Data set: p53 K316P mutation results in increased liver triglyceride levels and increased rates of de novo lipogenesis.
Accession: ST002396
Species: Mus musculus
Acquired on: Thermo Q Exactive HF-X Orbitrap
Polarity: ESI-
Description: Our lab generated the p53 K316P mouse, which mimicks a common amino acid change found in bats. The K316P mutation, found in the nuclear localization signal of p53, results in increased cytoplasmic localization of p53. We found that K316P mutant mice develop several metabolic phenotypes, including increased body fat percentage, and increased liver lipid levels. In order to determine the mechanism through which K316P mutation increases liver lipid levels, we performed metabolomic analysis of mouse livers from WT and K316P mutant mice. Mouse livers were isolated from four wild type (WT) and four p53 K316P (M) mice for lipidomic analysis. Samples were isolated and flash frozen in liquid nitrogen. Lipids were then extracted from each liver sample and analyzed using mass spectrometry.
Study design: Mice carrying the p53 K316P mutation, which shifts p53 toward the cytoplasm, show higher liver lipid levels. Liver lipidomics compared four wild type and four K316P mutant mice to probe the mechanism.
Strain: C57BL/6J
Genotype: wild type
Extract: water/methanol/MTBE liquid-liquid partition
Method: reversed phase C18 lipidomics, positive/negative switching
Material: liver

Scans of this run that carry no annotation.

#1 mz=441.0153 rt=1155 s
62.0150 0.06;
99.0368 0.06;
148.9951 0.07;
174.9554 0.07;
233.8625 0.07;
441.0161 1.00

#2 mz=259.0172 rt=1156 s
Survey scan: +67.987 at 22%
61.0016 0.02;
115.9997 0.01;
140.1224 0.01;
143.0105 0.08;
163.0165 0.02;
189.0164 0.02;
192.9885 0.01;
211.0158 0.02;
213.0139 0.24;
239.0127 0.06;
259.0172 1.00

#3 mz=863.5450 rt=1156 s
61.0533 0.33;
101.9307 0.28;
149.8775 0.34;
213.0132 0.58;
217.9545 1.00

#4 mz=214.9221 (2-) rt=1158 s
60.6489 0.26;
72.3401 0.28;
83.6058 0.23;
122.8931 1.00;
125.8719 0.81;
132.3897 0.23;
166.9905 0.35;
186.8970 0.77;
194.9867 0.42;
218.9223 0.70

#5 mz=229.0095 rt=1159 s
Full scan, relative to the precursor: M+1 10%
229.0094 1.00

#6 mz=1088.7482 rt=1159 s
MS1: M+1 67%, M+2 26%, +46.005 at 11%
91.1184 0.31;
143.1181 0.89;
155.0821 0.56;
186.1246 0.58;
197.1295 1.00;
202.9032 0.32;
256.2030 0.37;
415.7090 0.37;
430.3740 0.45;
805.3859 0.33;
893.6187 0.39

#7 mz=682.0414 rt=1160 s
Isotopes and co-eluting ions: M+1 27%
60.9999 0.76;
81.9799 0.37;
143.0112 0.52;
246.7835 0.36;
342.6515 0.37;
441.2237 0.43;
453.0334 1.00;
496.0273 0.38

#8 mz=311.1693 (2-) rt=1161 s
52.2199 0.02;
52.3931 0.02;
60.7240 0.04;
61.4449 0.03;
74.9361 0.02;
133.1118 0.02;
174.9547 0.03;
183.0116 0.08;
217.0177 0.09;
254.8818 0.02;
282.8737 0.03;
290.9858 0.05;
311.1693 1.00;
332.8199 0.03

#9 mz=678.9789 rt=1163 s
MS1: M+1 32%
60.9181 0.42;
60.9214 0.30;
67.0319 0.16;
67.9276 0.17;
69.0726 0.16;
116.9216 0.16;
118.1162 0.19;
166.9913 0.85;
193.9335 0.19;
215.0681 1.00;
215.0941 0.55;
296.8603 0.19;
487.3611 0.26

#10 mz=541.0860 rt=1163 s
137.0209 0.16;
213.0141 0.84;
497.0942 1.00;
527.4570 0.19

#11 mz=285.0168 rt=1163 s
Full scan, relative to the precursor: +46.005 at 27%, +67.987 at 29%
54.0057 0.08;
76.0981 0.08;
130.1496 0.09;
156.1257 0.08;
211.8713 0.08;
216.9881 0.13;
226.2103 0.09;
257.0213 1.00;
264.9902 0.19

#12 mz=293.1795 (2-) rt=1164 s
55.6032 0.02;
60.8796 0.04;
96.9590 0.48;
112.2498 0.02;
112.6863 0.02;
162.7623 0.02;
193.1595 0.04;
215.2814 0.12;
229.0287 0.06;
252.9875 0.03;
293.1793 1.00

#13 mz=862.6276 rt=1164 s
60.9996 1.00;
152.8478 0.55;
213.0144 0.71;
265.8084 0.47;
303.8634 0.51;
330.9257 0.46;
342.8557 0.56;
343.8467 0.49;
592.2469 0.48;
619.5777 0.51

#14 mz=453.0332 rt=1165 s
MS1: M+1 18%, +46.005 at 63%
111.8548 0.09;
143.0103 0.24;
187.8686 0.10;
213.0157 0.46;
411.4708 0.10;
453.0329 1.00

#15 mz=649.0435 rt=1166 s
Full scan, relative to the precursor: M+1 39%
75.9444 0.08;
181.1123 0.07;
435.0202 0.20;
612.9695 0.08;
649.0461 1.00

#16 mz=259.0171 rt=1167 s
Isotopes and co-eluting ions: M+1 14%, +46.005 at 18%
61.0021 0.01;
143.0107 0.12;
163.0166 0.02;
192.9888 0.02;
211.0169 0.04;
213.0141 0.26;
217.9051 0.01;
239.0131 0.07;
259.0173 1.00

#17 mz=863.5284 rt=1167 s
77.0361 0.21;
126.9499 0.24;
127.1600 0.26;
213.0141 0.52;
217.9390 1.00;
230.0257 0.26

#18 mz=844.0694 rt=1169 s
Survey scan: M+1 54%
60.9981 1.00;
62.0710 0.52;
88.0631 0.49;
156.8963 0.61;
492.4795 0.53

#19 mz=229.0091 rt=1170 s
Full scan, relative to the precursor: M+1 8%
229.0091 1.00

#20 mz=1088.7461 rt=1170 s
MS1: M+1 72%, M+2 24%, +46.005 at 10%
119.9820 0.33;
143.1172 0.45;
155.0825 0.53;
186.1241 0.48;
197.1285 1.00;
256.2016 0.45;
639.2599 0.33

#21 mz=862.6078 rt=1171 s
61.0011 0.81;
61.0041 0.70;
164.9198 0.49;
213.0133 1.00;
240.0581 0.48;
273.7047 0.71;
496.8028 0.53

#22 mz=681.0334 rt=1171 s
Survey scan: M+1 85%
60.9194 0.39;
61.0016 0.74;
130.9415 0.42;
196.8654 0.37;
302.2346 0.69;
382.0620 0.43;
429.3106 0.45;
456.2863 0.37;
681.0401 1.00

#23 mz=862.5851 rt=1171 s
60.9992 0.06;
193.0076 0.10;
213.0139 1.00;
231.0240 0.03;
257.0052 0.04;
347.0109 0.12;
350.7340 0.03;
367.0205 0.15;
387.0249 0.09;
434.0272 0.08;
435.0230 0.20;
543.6367 0.03;
579.0500 0.04;
580.0480 0.06

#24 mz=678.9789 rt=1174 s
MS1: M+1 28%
60.9177 0.25;
60.9206 0.19;
166.9916 0.79;
215.0705 1.00;
215.0962 0.35;
490.2573 0.16

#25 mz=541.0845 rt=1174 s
74.8881 0.14;
146.0233 0.14;
157.2022 0.17;
213.0140 0.79;
456.4539 0.15;
497.0967 1.00

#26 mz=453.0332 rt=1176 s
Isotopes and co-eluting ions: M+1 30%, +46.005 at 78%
61.0060 0.14;
90.8985 0.11;
92.9943 0.11;
143.0106 0.32;
213.0137 0.69;
302.2365 0.26;
304.2744 0.10;
453.0344 1.00

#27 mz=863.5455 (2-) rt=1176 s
60.9976 0.38;
61.0004 0.41;
89.3094 0.33;
111.7156 0.35;
117.3339 0.28;
213.0143 1.00;
213.8419 0.37;
435.0133 0.37;
715.7034 0.36;
812.6052 0.34

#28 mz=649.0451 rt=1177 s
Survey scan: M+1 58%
60.9991 0.31;
160.0529 0.16;
241.9771 0.14;
269.7503 0.14;
435.0229 0.31;
649.0450 1.00

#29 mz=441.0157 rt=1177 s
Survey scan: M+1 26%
302.2344 0.08;
380.9799 0.08;
407.3862 0.07;
441.0159 1.00

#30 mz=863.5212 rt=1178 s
213.0141 0.93;
217.8866 1.00;
217.9096 0.79;
307.0426 0.50;
429.2791 0.47;
458.0297 0.45

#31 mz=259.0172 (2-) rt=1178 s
60.6796 0.01;
60.6828 0.01;
143.0105 0.09;
163.0164 0.02;
192.9890 0.01;
211.0168 0.01;
213.0140 0.23;
217.9504 0.03;
222.8458 0.01;
230.9586 0.01;
230.9861 0.01;
239.0108 0.05;
257.0034 0.02;
259.0172 1.00

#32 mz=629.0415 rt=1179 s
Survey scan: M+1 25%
61.0039 0.23;
214.7769 1.00;
247.1333 0.10;
463.9315 0.12;
569.3013 0.11;
629.0402 0.79

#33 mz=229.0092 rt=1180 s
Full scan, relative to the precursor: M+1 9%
229.0093 1.00

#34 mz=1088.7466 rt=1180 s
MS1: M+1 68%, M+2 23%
143.1185 0.51;
155.0818 0.59;
195.0584 0.43;
197.1295 1.00;
216.9971 0.38;
256.2038 0.50;
309.7445 0.36;
808.5377 0.35;
893.6045 0.47;
1088.7488 0.63

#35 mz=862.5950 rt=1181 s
61.0021 1.00;
146.9790 0.34;
213.0128 0.59;
301.7802 0.37;
371.7784 0.36

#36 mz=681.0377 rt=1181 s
52.9135 0.48;
60.9998 1.00;
259.0395 0.48;
300.8780 0.50;
462.5012 0.51;
594.7445 0.46;
596.1277 0.57;
681.0350 0.89

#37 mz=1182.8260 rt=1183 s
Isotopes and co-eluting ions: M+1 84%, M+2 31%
197.1281 0.86;
223.2151 0.71;
316.2353 0.86;
387.9967 0.88;
691.0434 0.79;
706.1058 1.00

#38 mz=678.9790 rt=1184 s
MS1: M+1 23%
60.9974 0.31;
61.0010 0.20;
130.9245 0.16;
166.9917 1.00;
349.0752 0.16;
471.4124 0.17

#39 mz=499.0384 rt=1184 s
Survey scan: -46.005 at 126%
60.8768 0.30;
66.4233 0.21;
110.3767 0.19;
122.2362 0.18;
183.5340 0.18;
215.2677 0.89;
215.2932 0.47;
292.5063 0.20;
453.0313 1.00

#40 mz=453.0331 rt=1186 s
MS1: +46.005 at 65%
60.9149 0.08;
60.9181 0.17;
143.0107 0.28;
213.0140 0.48;
215.0683 0.58;
215.0934 0.16;
235.1824 0.09;
312.6906 0.09;
453.0333 1.00

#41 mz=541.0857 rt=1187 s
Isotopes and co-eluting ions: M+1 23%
61.0034 0.36;
77.0230 0.14;
166.8155 0.15;
213.0138 1.00;
233.8101 0.16;
291.2469 0.19;
497.0954 0.96

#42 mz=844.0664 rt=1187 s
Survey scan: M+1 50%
60.9970 0.64;
61.0000 0.78;
114.0645 0.43;
302.1882 1.00;
569.2676 0.54;
670.9304 0.58

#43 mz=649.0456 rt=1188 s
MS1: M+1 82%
60.9969 0.22;
60.9999 0.25;
207.8001 0.14;
434.5295 0.15;
649.0466 1.00

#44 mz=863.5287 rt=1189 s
61.0018 0.74;
61.0052 0.89;
213.0146 1.00;
513.3474 0.77;
590.4669 0.66;
726.3148 0.77

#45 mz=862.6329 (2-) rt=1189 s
173.1936 0.62;
288.5807 0.58;
435.0222 1.00;
776.7997 0.53;
1292.9939 0.62

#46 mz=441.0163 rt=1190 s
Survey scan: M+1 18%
82.0763 0.06;
96.9587 0.07;
99.0486 0.06;
170.0586 0.06;
217.1283 0.13;
217.1516 0.22;
305.1376 0.07;
328.7203 0.07;
373.1666 0.07;
441.0168 1.00

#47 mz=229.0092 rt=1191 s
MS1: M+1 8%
229.0090 1.00

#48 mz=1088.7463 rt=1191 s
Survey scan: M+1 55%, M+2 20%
143.1182 0.46;
155.0815 0.32;
186.1231 0.38;
197.1289 1.00;
256.2030 0.46;
302.1901 0.86;
381.8563 0.32;
400.9802 0.34;
459.3302 0.35;
552.5135 0.38;
737.5311 0.33;
854.3594 0.37;
893.6217 0.36;
1088.7334 0.55

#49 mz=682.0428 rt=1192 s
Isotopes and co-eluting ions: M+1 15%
52.9719 0.37;
60.9969 0.53;
60.9997 0.37;
155.0029 0.40;
213.0142 0.56;
250.7340 0.40;
453.0318 1.00;
660.8010 0.40;
682.0406 0.38

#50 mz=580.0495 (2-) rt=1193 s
60.9528 0.10;
60.9556 0.14;
111.8944 0.07;
126.2890 0.08;
213.6060 0.08;
214.9166 0.68;
226.0531 0.07;
302.2369 0.18;
367.0334 0.13;
544.1605 0.08;
580.0508 1.00

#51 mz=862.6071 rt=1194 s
60.9987 0.77;
61.0016 0.95;
190.9630 0.73;
207.9492 0.79;
213.0132 1.00;
518.8264 0.78;
856.0946 0.85

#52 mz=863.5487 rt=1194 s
119.0356 0.94;
149.1440 0.82;
162.9392 0.75;
213.0144 1.00;
215.1167 0.92;
247.1080 0.81;
270.1990 0.85;
599.9140 1.00

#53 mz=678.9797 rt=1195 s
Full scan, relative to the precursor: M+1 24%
126.1591 0.19;
166.9920 1.00;
215.2669 0.47;
300.0228 0.20;
314.9882 0.31;
616.9001 0.24;
668.7484 0.24

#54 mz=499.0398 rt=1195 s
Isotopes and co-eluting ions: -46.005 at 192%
65.9553 0.18;
85.0415 0.18;
215.2602 0.41;
369.4106 0.20;
453.0336 1.00

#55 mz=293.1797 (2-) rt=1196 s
51.5244 0.02;
55.5728 0.02;
59.5864 0.02;
61.7016 0.02;
96.9589 0.51;
193.1599 0.06;
217.2787 0.07;
229.0290 0.04;
252.9882 0.02;
290.5857 0.02;
293.1792 1.00

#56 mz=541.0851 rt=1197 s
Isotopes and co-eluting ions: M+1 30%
61.0007 0.20;
61.0036 0.28;
213.0135 0.59;
302.2337 0.38;
497.0961 1.00

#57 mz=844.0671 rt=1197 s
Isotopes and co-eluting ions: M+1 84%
127.0635 0.45;
148.9094 0.45;
182.8621 0.50;
218.9201 1.00;
323.6778 0.47

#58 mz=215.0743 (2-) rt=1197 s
51.0444 0.25;
56.7241 0.27;
60.8376 0.32;
60.8593 0.33;
61.5275 0.25;
63.8965 0.28;
97.5396 0.25;
122.8930 0.93;
125.8722 1.00;
157.8617 0.27;
166.9913 0.50;
186.8972 0.72;
194.9868 0.84;
213.2590 0.26

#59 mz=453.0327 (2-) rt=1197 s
60.8362 0.11;
61.0024 0.14;
109.9765 0.11;
119.3702 0.11;
134.3982 0.11;
143.0103 0.19;
148.2932 0.11;
213.0141 0.47;
215.5506 0.21;
215.5931 0.16;
248.8520 0.11;
302.2361 0.24;
389.5140 0.13;
453.0336 1.00

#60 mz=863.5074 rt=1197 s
60.9968 0.85;
61.0000 0.94;
93.0298 0.57;
213.0145 1.00;
343.1825 0.67

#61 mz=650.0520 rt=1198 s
60.9976 1.00;
62.0356 0.42;
67.0696 0.38;
390.7326 0.44;
467.1326 0.45;
650.0482 0.94

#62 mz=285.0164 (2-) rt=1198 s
59.5010 0.10;
60.7022 0.20;
62.4017 0.09;
62.9418 0.10;
73.6129 0.09;
103.7583 0.10;
124.4987 0.10;
180.2462 0.10;
214.9751 0.10;
216.9885 0.10;
217.4188 0.40;
244.9839 0.15;
257.0206 1.00;
264.9907 0.24

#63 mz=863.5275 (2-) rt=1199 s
61.0000 1.00;
61.0031 0.59;
80.7760 0.40;
81.6208 0.38;
87.5501 0.46;
92.3093 0.45;
100.7749 0.42;
103.1079 0.38;
170.2804 0.43

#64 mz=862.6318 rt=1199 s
60.9987 1.00;
213.0141 0.65;
302.1880 0.80;
309.3280 0.41;
390.3448 0.37;
482.7203 0.43;
487.5364 0.42
